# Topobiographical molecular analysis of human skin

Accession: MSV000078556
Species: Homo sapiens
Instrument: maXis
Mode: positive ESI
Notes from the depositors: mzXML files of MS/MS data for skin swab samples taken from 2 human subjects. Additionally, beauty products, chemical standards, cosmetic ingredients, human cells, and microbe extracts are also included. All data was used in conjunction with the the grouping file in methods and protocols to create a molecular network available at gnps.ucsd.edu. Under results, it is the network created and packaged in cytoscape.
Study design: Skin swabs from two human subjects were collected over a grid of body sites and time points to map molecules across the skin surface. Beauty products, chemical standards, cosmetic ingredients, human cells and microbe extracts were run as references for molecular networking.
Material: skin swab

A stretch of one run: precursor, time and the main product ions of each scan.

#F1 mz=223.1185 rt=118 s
        MZ   Relative
=====================
  107.0847        462
  146.1055        518
  158.9144        481
  170.0558        444
  193.0480        462
  202.0427        444
  205.0814        999
  206.0846        518
  207.0985        925
  211.0341        425

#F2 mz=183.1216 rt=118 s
        MZ   Relative
=====================
   97.0648        230
   99.0435        207
  109.1022        194
  123.0792        404
  125.0596        909
  137.0944        458
  141.0908        217
  155.1068        454
  165.0904        999
  167.1063        197

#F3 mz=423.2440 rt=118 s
        MZ   Relative
=====================
  123.0441        229
  136.9298         69
  139.0395        140
  165.0499         71
  223.0945        999
  224.0952        124
  225.1106        551
  227.0892        103
  291.0865        485
  292.0862        132

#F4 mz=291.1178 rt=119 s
        MZ   Relative
=====================
  123.0433        652
  124.0466        156
  137.0221         99
  139.0383        999
  147.0439        269
  163.0386        141
  165.0560        151
  169.0478        115
  207.0660        269
  269.0672        107

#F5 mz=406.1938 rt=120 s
        MZ   Relative
=====================
  104.0704        123
  105.0346         63
  119.0491         43
  123.0433        116
  147.0430         62
  151.0384        252
  161.0563         46
  165.0546         54
  303.0862        999
  304.0893        268

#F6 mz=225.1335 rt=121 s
        MZ   Relative
=====================
  123.0441        294
  149.0600        137
  151.0345        137
  153.8871        114
  167.1028        140
  179.0029        150
  183.0311        200
  192.0376        328
  205.0764        117
  223.0940        999

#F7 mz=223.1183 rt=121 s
        MZ   Relative
=====================
  105.0366        371
  115.0514        387
  120.0913        419
  172.1077        371
  178.0556        435
  183.1023        355
  190.0132        355
  192.0356        709
  205.0831        999
  207.1026        387

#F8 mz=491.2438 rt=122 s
        MZ   Relative
=====================
  123.0440        365
  139.0388        329
  140.0442         55
  147.0428         86
  153.0578         70
  161.0572         50
  165.0568         76
  208.0669         64
  291.0861        999
  292.0911        203

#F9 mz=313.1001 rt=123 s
        MZ   Relative
=====================
  105.0316        397
  105.0692         76
  106.0348         60
  149.0591        999
  150.0651        102
  167.0384         57
  183.1022         65
  252.8243         60
  311.1376         78
  311.2329         60

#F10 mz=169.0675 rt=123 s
        MZ   Relative
=====================
  107.0850         40
  109.0278        168
  109.0648         37
  111.0081         70
  125.0588         73
  126.0296         80
  127.0341         52
  141.0541        999
  142.0583         89
  151.0388         78

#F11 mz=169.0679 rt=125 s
        MZ   Relative
=====================
  109.0267        267
  109.0650        105
  111.0071        188
  111.0796         60
  125.0596        179
  126.0301        215
  130.0076         54
  141.0542        999
  143.0578         63
  151.0388         93

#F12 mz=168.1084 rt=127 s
        MZ   Relative
=====================
  112.0465        169
  117.0905        254
  131.1062        318
  132.1097        132
  139.0667         91
  141.0587        119
  149.0576        132
  149.1168        999
  150.1187        149
  152.0182         95

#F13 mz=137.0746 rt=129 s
        MZ   Relative
=====================
   98.9799        202
  112.0441        240
  116.0387        231
  119.0825        221
  121.0509        288
  122.0359        999
  123.0374        365
  126.0460        240
  129.0323        211
  131.0478        269

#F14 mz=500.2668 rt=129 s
        MZ   Relative
=====================
  122.0356        101
  137.0602        999
  138.0630        124
  167.0385        104
  179.0696         89
  241.0869         76
  273.1081        101
  290.0934         78
  303.1217        190
  383.1931        109

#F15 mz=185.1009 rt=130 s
        MZ   Relative
=====================
  110.0364        125
  113.9642         77
  125.0602        329
  126.0629         81
  139.0384        101
  153.0548        999
  154.0616        517
  155.0655        104
  165.0892         96
  170.0582        110

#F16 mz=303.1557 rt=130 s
        MZ   Relative
=====================
   94.0417        144
  122.0356        183
  133.0744         61
  137.0599        999
  138.0638        156
  149.0604         51
  152.0616         58
  153.0679         80
  181.0641         64
  285.1124         68

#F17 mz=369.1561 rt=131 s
        MZ   Relative
=====================
  167.0719        350
  171.0973        376
  185.0803        649
  219.0339        454
  223.0960        999
  256.8520        389
  295.0516        350
  307.2302        376
  320.0959        350
  367.1405        558

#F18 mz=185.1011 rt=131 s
        MZ   Relative
=====================
   95.0126         40
  110.0358         41
  111.0426         30
  123.0437         34
  125.0590        244
  141.0905         49
  153.0547        999
  154.0618        493
  155.0663         57
  170.0567         85

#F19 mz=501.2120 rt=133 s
        MZ   Relative
=====================
  153.0562        657
  185.0830        999
  211.0197        315
  225.1105        329
  241.1438        370
  281.1358        315
  283.1507        493
  305.1324        356
  334.1045        383
  386.1997        315

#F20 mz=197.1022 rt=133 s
        MZ   Relative
=====================
  108.0210        259
  125.0602        178
  126.0631        137
  136.0139        105
  149.0567        117
  151.0393        999
  151.0755        110
  152.0411        100
  179.0692        659
  181.0865        203

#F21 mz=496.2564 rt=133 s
        MZ   Relative
=====================
  153.0520        126
  154.0628        229
  185.0807        999
  186.0842        169
  251.1224        113
  252.1294        153
  281.1303        136
  283.1462        139
  317.1267        120
  347.1307        193

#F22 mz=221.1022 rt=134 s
        MZ   Relative
=====================
  105.0339        662
  123.0776        430
  131.0342        325
  151.0745        999
  169.0847        836
  180.0348        592
  187.0916        441
  197.0080        349
  219.0549        360
  219.1060        476

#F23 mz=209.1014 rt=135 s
        MZ   Relative
=====================
  105.0320        298
  106.0374        373
  109.0641        268
  147.1164        291
  149.0578        999
  171.1034        298
  178.0625        582
  191.1042        276
  193.0867        321
  194.0543        857

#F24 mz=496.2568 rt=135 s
        MZ   Relative
=====================
  133.0478        109
  153.0550        262
  154.0605        108
  185.0805        999
  186.0831        141
  209.0808        254
  227.0919        228
  281.1014        197
  311.1096        106
  317.1215        117

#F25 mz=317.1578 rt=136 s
        MZ   Relative
=====================
  149.0593        656
  167.0701        306
  185.0805        229
  194.0570        822
  197.0804        732
  209.0802        999
  227.0905        745
  251.0898        341
  263.0916        669
  281.1026        479

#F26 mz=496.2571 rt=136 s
        MZ   Relative
=====================
  153.0560        252
  154.0603        152
  185.0809        999
  209.0792        285
  227.0886        315
  281.0999        290
  299.1088        205
  311.1109        166
  317.1226        230
  318.1253        147

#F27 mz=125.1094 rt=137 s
        MZ   Relative
=====================
   90.0420        130
   91.0541        115
   95.0478        125
   95.0799        101
  105.0700        221
  106.9832         96
  107.0859        999
  108.0886        264
  119.0477        110
  123.0771         96

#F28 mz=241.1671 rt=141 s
        MZ   Relative
=====================
  105.0313        317
  123.0785        524
  132.1001        451
  165.0877        999
  207.0990        402
  207.1366        463
  221.0643        353
  224.1240        353
  239.0921        731
  239.1229        646

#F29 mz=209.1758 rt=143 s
        MZ   Relative
=====================
  140.0509        629
  149.0585        999
  149.0939        608
  150.0659        608
  152.0624        782
  153.0914        586
  163.1097        717
  165.1219        890
  197.0094        847
  207.0970        869

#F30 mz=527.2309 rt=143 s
        MZ   Relative
=====================
  123.1168        426
  140.0439        409
  181.0499        409
  209.0793        672
  281.1279        655
  283.1528        541
  337.1043        835
  338.1122        999
  339.1190        475
  343.1249        426

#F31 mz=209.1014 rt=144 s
        MZ   Relative
=====================
   95.0832        406
  105.0356        355
  123.0808        934
  147.1149        393
  149.0575        625
  149.0954        387
  167.1073        374
  189.1273        387
  207.0985        999
  207.1366        419

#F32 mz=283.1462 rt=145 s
        MZ   Relative
=====================
  105.0427        169
  134.0394        147
  151.0711        202
  202.0963        158
  209.1128        153
  231.1371        235
  258.1076        186
  265.1390        442
  281.0973        202
  281.1363        999

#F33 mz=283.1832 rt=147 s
        MZ   Relative
=====================
   99.0838        121
  113.0343        130
  121.0649        139
  193.1171        130
  216.0544        130
  221.1088        121
  221.1516        177
  265.1392        999
  281.1035        246
  281.1345        279

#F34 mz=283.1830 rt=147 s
        MZ   Relative
=====================
  105.0691        140
  151.0745        122
  189.0884        127
  198.0147        145
  251.1263        158
  259.1352        117
  265.1404        999
  274.0634        131
  281.1031        267
  281.1333        506

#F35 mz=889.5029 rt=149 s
        MZ   Relative
=====================
  159.0785         62
  187.1127         53
  193.0847        134
  217.1218         54
  247.1330        143
  265.1425        999
  266.1466        173
  283.1522        144
  445.2057        401
  446.2099        119

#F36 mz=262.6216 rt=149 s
        MZ   Relative
=====================
  145.0988        135
  161.0955        149
  175.0759        162
  193.0860        218
  242.0830        169
  247.1278        214
  251.0849        999
  260.0937        221
  260.1849        401
  261.1101        387

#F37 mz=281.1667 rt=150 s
        MZ   Relative
=====================
  132.0991        342
  189.0195        356
  210.0878        411
  227.0774        370
  229.0712        370
  237.0964        342
  239.1260        356
  263.2351        342
  265.1407        999
  279.1242        739

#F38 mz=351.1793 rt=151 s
        MZ   Relative
=====================
   95.0896        999
  123.0396        925
  149.0593        962
  233.0119        999
  237.0260        925
  241.0744        925
  247.1316        962
  291.0422        925
  314.1759        999
  340.0908        925

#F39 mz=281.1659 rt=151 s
        MZ   Relative
=====================
   99.0442        395
  111.1147        209
  125.0658        234
  137.0229        306
  145.9925        226
  149.0957        314
  150.0294        242
  187.1164        242
  265.1429        999
  279.1168        387

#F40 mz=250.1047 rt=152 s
        MZ   Relative
=====================
   98.9750        999
  107.0497        569
  129.0728        400
  170.0765        384
  174.0877        446
  184.0800        430
  193.0562        492
  202.0708        784
  217.1415        615
  234.8942        400

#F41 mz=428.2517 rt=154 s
        MZ   Relative
=====================
  103.0410        624
  104.1067        487
  124.9990        500
  184.0712        999
  205.0434        300
  251.1289        312
  281.1404        325
  327.2096        325
  348.0896        337
  410.1867        587

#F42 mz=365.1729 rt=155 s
        MZ   Relative
=====================
  131.0454        152
  137.0972        152
  150.0646        247
  197.0211        171
  219.0865        234
  234.1219        999
  243.0968        392
  272.0656        177
  281.0721        183
  363.2141        158

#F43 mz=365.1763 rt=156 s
        MZ   Relative
=====================
  120.0781         73
  150.0685        133
  234.1219        999
  235.1255        110
  236.1268         65
  239.1241         65
  279.0657         65
  306.1122         68
  363.1440        102
  363.1960         65

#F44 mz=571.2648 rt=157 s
        MZ   Relative
=====================
  167.0691        156
  181.0497        999
  182.0512        197
  205.0833         71
  241.0706        147
  319.1156        165
  337.1042        245
  343.1003        284
  344.0999        124
  365.1334        145

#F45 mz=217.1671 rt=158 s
        MZ   Relative
=====================
   95.0854        375
  125.0961        999
  135.0471        284
  143.1049        212
  154.0386        182
  165.0968        175
  183.1023        175
  183.1451        175
  196.0901        272
  199.0608        254

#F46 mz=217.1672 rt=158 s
        MZ   Relative
=====================
   95.0843        474
   97.0976        433
  107.0852        453
  125.0968        598
  141.0942        443
  154.0375        999
  157.0650        464
  173.0119        453
  179.1074        381
  215.0588        401

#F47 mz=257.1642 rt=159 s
        MZ   Relative
=====================
   99.0422        576
  107.0490        595
  111.0895        538
  129.0908        500
  138.0580        500
  143.0406        519
  177.1253        500
  181.0845        500
  242.1960        519
  255.1207        999

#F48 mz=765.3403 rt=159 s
        MZ   Relative
=====================
  128.0740        509
  161.0593        568
  195.0807        529
  205.0845        705
  221.0944        568
  235.0929        548
  265.1092        999
  278.0038        509
  399.2083        509
  422.1273        529

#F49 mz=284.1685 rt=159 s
        MZ   Relative
=====================
   95.0817        123
  163.0425        140
  191.0805        157
  196.0851        999
  197.0840        190
  205.0883        868
  223.1389        127
  225.1083        161
  265.1413        169
  282.1670        195

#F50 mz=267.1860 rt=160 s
        MZ   Relative
=====================
  115.0532         56
  116.0609         49
  128.0613         71
  129.0679         46
  141.0697         61
  159.0797         38
  187.0747         64
  249.1119        999
  250.1144        163
  265.1421         82

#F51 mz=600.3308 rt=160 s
        MZ   Relative
=====================
  159.0793         43
  187.0768         70
  231.1008         53
  249.1122        999
  250.1140        180
  251.1270         95
  267.1223        494
  268.1246         81
  269.1297         44
  353.1950         38

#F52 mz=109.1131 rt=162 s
        MZ   Relative
=====================
   91.0551        212
   94.0648        223
  105.0732        282
  107.0850        999

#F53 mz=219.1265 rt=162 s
        MZ   Relative
=====================
  128.0588        340
  129.0514        237
  129.0694        301
  131.0485        237
  157.0622        546
  158.0700        422
  173.0812        206
  174.0673        259
  189.0898        999
  201.0889        546

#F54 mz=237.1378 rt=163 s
        MZ   Relative
=====================
  105.0325        143
  131.0853         97
  157.0645        109
  163.0743        210
  189.0910        372
  199.1340         93
  201.0912        231
  219.1003        999
  220.1036        177
  235.0984        105

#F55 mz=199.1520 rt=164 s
        MZ   Relative
=====================
  117.9365        424
  121.0672        424
  123.0771        500
  135.0784        681
  145.0620        439
  168.0854        439
  170.0559        424
  181.0848        606
  183.1063        500
  197.1162        999

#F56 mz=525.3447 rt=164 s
        MZ   Relative
=====================
  124.0385        337
  181.0441        373
  219.1008        999
  265.1111        325
  281.1367        518
  282.1468        421
  283.1511        445
  337.1034        457
  365.1351        457
  404.1541        337

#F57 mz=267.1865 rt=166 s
        MZ   Relative
=====================
  119.0869        158
  121.0629        154
  141.0920        142
  167.1044        108
  207.0632        342
  231.1031        123
  249.1101        277
  251.1234        108
  265.1040        999
  265.1407        799

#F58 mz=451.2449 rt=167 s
        MZ   Relative
=====================
  147.0462        247
  153.0570        187
  167.0685        372
  168.0693        141
  229.1025        155
  329.1395        250
  347.1483        999
  348.1541        337
  421.1862        532
  422.1903        138

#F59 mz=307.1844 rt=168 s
        MZ   Relative
=====================
  111.0455        423
  147.0342        423
  154.0966        423
  181.0518        999
  226.9275        457
  240.0011        508
  253.2067        474
  265.0703        423
  289.1417        627
  291.2523        440

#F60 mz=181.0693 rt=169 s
        MZ   Relative
=====================
  110.0354        376
  119.0820        303
  123.0058        422
  137.0604        238
  137.0942        339
  141.0549        257
  153.0518        999
  154.0568        248
  162.0626        238
  171.0647        697

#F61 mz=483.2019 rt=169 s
        MZ   Relative
=====================
  140.0437        193
  153.0552         95
  181.0482        999
  199.0598        160
  231.0636        126
  283.0796        120
  283.1501        109
  325.0889        123
  343.1008        227
  481.2257        115

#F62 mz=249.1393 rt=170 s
        MZ   Relative
=====================
  115.0535        592
  128.0595        351
  129.0684        316
  141.0690        326
  157.0673        482
  187.0751        999
  189.0934        366
  199.0741        306
  204.0750        387
  231.1030        306

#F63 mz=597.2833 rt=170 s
        MZ   Relative
=====================
  167.0702        255
  181.0493        239
  233.0778        253
  249.1118        999
  263.0916        227
  267.1222        401
  337.1039        351
  417.1536        317
  421.1853        429
  435.1653        272

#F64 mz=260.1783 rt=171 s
        MZ   Relative
=====================
  125.0961        580
  143.1097        419
  160.0601        999
  169.0539        321
  171.0996        666
  172.0596        802
  188.0579        715
  207.1379        444
  227.1268        802
  245.1367        494

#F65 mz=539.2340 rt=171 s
        MZ   Relative
=====================
  181.0488        999
  182.0556        145
  197.0814        194
  199.0633        218
  212.1765         89
  267.1553        105
  325.0923        309
  337.1042        346
  343.1020        257
  539.2322        145

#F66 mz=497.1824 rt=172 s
        MZ   Relative
=====================
  140.0452         54
  153.0512         72
  181.0494        999
  182.0530        146
  199.0608        184
  267.1590         73
  325.0869        201
  343.1028        205
  344.1078         62
  495.1838         59

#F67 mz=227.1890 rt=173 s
        MZ   Relative
=====================
  109.1017        717
  121.1004        275
  123.0803        308
  127.1110        406
  149.1327        320
  151.1110        656
  152.1152        301
  169.1198        290
  191.1424        425
  209.1519        999

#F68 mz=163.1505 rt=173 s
        MZ   Relative
=====================
   91.0504         53
   98.9532         63
  100.9913         53
  101.0956        140
  105.0325        270
  106.0373         80
  107.0700        999
  108.0705         89
  137.1020         55
  141.9253         70

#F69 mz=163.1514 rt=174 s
        MZ   Relative
=====================
  100.9927         45
  101.0959        309
  103.0551         48
  105.0336        211
  105.8858         52
  107.0697        999
  108.0730        132
  119.0845         50
  123.0814        152
  135.0840         61

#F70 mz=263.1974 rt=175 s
        MZ   Relative
=====================
  149.0471         46
  182.1055        999
  207.1029         68
  218.1553         45
  219.0874        106
  227.1620         60
  235.0625         66
  243.1190         67
  247.0831         57
  261.1314         55

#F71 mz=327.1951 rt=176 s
        MZ   Relative
=====================
  107.0686        232
  122.0346        183
  131.0497        242
  133.0645        222
  137.0592        884
  151.0746        185
  163.0754        662
  163.1327        999
  164.1349        131
  295.1305        377

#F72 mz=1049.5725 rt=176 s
        MZ   Relative
=====================
  133.0639        248
  137.0592        599
  151.0749        163
  163.0730        205
  327.1583        347
  345.1711        606
  363.1789        471
  373.2220        255
  527.2433        999
  528.2518        181

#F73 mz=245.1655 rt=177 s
        MZ   Relative
=====================
   97.0995        186
  125.0953        808
  126.0996        162
  135.0790        147
  143.1057        165
  171.1018        791
  189.1116        999
  190.1132        164
  227.1267        654
  228.1286        189

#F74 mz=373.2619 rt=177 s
        MZ   Relative
=====================
  107.0848        151
  122.0699        147
  133.1005        778
  137.0959        429
  151.1101        149
  191.1426        999
  192.1450        217
  193.1594        168
  209.1540        592
  210.1557        170

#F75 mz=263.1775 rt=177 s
        MZ   Relative
=====================
  125.0962        308
  153.0895        114
  171.1008        512
  182.1042        124
  189.1111        448
  209.1540        254
  227.1274        999
  228.1310        131
  245.1372        966
  246.1404        118

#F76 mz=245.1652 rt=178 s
        MZ   Relative
=====================
  107.0838        180
  125.0963        999
  153.0894        197
  171.1015        986
  189.1096        617
  207.1424        121
  214.0861        194
  219.0907        182
  227.1287        559
  228.1298        180

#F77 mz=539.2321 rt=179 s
        MZ   Relative
=====================
  141.0479        723
  151.0401        999
  267.1578        569
  296.1369        384
  337.1028        384
  365.1302        553
  444.1470        446
  501.3112        400
  534.2147        430
  536.2708        400

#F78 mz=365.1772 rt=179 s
        MZ   Relative
=====================
  121.0627        108
  148.0490        308
  167.0709        101
  185.1129         80
  187.0863         71
  191.1025         71
  218.1283        362
  236.1393        999
  243.0983         89
  347.1778         82

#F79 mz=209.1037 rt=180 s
        MZ   Relative
=====================
  121.0649        110
  131.0497        252
  145.0278        198
  149.0597        456
  153.0529        143
  177.0546        999
  178.0579        341
  181.0841        120
  191.0696        595
  192.0751        108

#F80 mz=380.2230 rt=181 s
        MZ   Relative
=====================
  121.0637         45
  123.0434         36
  149.0548         97
  150.0665        137
  167.0726         32
  248.1389        999
  249.1443        191
  251.0803         29
  310.0811         30
  325.2063         30

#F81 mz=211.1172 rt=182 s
        MZ   Relative
=====================
  105.0330        666
  107.0903        381
  133.1019        750
  147.0804        488
  149.0608        654
  167.0694        833
  177.0503        416
  191.1494        428
  209.0786        999
  209.1140        737

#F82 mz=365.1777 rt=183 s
        MZ   Relative
=====================
  163.0717        428
  201.8336        460
  203.0670        444
  217.0970        682
  221.1090        492
  243.0974        999
  245.1553        492
  257.0974        444
  363.1397        698
  363.1785        793

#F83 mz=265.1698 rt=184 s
        MZ   Relative
=====================
  102.0474        181
  115.0541        284
  145.0618        173
  173.0589        668
  190.0616        246
  205.0853        815
  206.0872        192
  209.1166        999
  217.0831        334
  249.1446        288

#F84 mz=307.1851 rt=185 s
        MZ   Relative
=====================
   91.0618        190
  117.0023        176
  143.0907        190
  157.0975        176
  167.0667        176
  193.0645        183
  222.0957        190
  224.0972        197
  273.1458        310
  305.1342        999

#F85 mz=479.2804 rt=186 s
        MZ   Relative
=====================
  107.0490        995
  131.0471        129
  133.0646        265
  137.0587        184
  147.0760        135
  161.0943        143
  187.1109        325
  281.1528        999
  282.1555        204
  299.1647        367

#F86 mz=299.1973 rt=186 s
        MZ   Relative
=====================
  107.0484        999
  147.0786        135
  161.0957        128
  181.0497        146
  187.1114        175
  209.1158        186
  249.1468        186
  263.1640        142
  267.1601        376
  281.1580        120

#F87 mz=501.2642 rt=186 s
        MZ   Relative
=====================
  107.0494        417
  148.0826        362
  242.0723        351
  265.1392        999
  282.1603        373
  337.1049        724
  371.2149        395
  498.2665        395
  498.7042        746
  499.7010        417

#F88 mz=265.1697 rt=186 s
        MZ   Relative
=====================
  127.0740        212
  129.0524        212
  167.1065        224
  171.1177        207
  207.1374        230
  209.1150        999
  227.0623        264
  229.1416        333
  249.1503        540
  263.1247        218

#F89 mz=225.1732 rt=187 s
        MZ   Relative
=====================
   99.0438        145
  127.0752        206
  135.1145        130
  137.0954        245
  163.1094        152
  167.1040        137
  189.1256        311
  207.1380        999
  208.1390        192
  223.1282        147

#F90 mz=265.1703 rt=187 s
        MZ   Relative
=====================
  123.0820        377
  131.0841        391
  173.1210        434
  209.1173        695
  213.1330        521
  229.1455        941
  247.0960        420
  249.1452        478
  250.1521        434
  263.1248        999

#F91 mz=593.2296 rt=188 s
        MZ   Relative
=====================
  123.0439        205
  139.0394        280
  151.0369        266
  289.0678        229
  303.0867        621
  304.0916        124
  307.1492        240
  337.1051        163
  441.1171        999
  442.1183        367

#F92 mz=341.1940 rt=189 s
        MZ   Relative
=====================
  105.0337        468
  109.0642         76
  163.0753        999
  185.1170        100
  201.0943        125
  267.1564        120
  317.0724         91
  339.1804        105
  339.2103        127
  341.1941        179

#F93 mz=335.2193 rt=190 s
        MZ   Relative
=====================
  105.0325        999
  135.0761        489
  148.0489        510
  149.0609        977
  150.0627        956
  167.0708        786
  201.0576        595
  263.1998        744
  269.0508        510
  333.2039        722

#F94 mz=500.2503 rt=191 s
        MZ   Relative
=====================
  133.0652        283
  138.0045        264
  181.0491        283
  207.1055        273
  329.0973        330
  335.1773        302
  337.1011        999
  343.1373        254
  365.1361        254
  498.1727        264

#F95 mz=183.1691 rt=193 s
        MZ   Relative
=====================
   91.0125         41
  108.0739         43
  125.0632         41
  149.0957         95
  153.0549        107
  156.1373        999
  157.1394        121
  165.0917         50
  171.0635         66
  181.0483        358

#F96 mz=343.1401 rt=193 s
        MZ   Relative
=====================
  105.0327        489
  105.0706        111
  106.0375        116
  149.0595        189
  163.0751        999
  181.0492        476
  238.0557        246
  265.0171        145
  283.0236        150
  325.0910        274

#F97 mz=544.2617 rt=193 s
        MZ   Relative
=====================
  153.0553        164
  181.0500        999
  182.0509        167
  185.0792        321
  199.0609        176
  233.0737        113
  325.0931        132
  337.1042        806
  338.1101        118
  343.1022        241

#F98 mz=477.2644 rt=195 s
        MZ   Relative
=====================
  195.0803        122
  199.0751        111
  211.0748        106
  220.0874         98
  223.0742        178
  237.0911        181
  279.1383        755
  280.1409        243
  297.1483        999
  298.1520        185

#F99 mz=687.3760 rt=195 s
        MZ   Relative
=====================
  105.0357        232
  106.0702        190
  149.0594        999
  211.0955        346
  212.1042        207
  237.0893        308
  251.1070        198
  279.1379        468
  297.1473        721
  315.1593        447

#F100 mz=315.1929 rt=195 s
        MZ   Relative
=====================
  105.0330        374
  149.0593        999
  150.0627        153
  151.0389        138
  199.0732        124
  211.0707        118
  251.1041        107
  279.1390        243
  280.1409         92
  297.1497        118
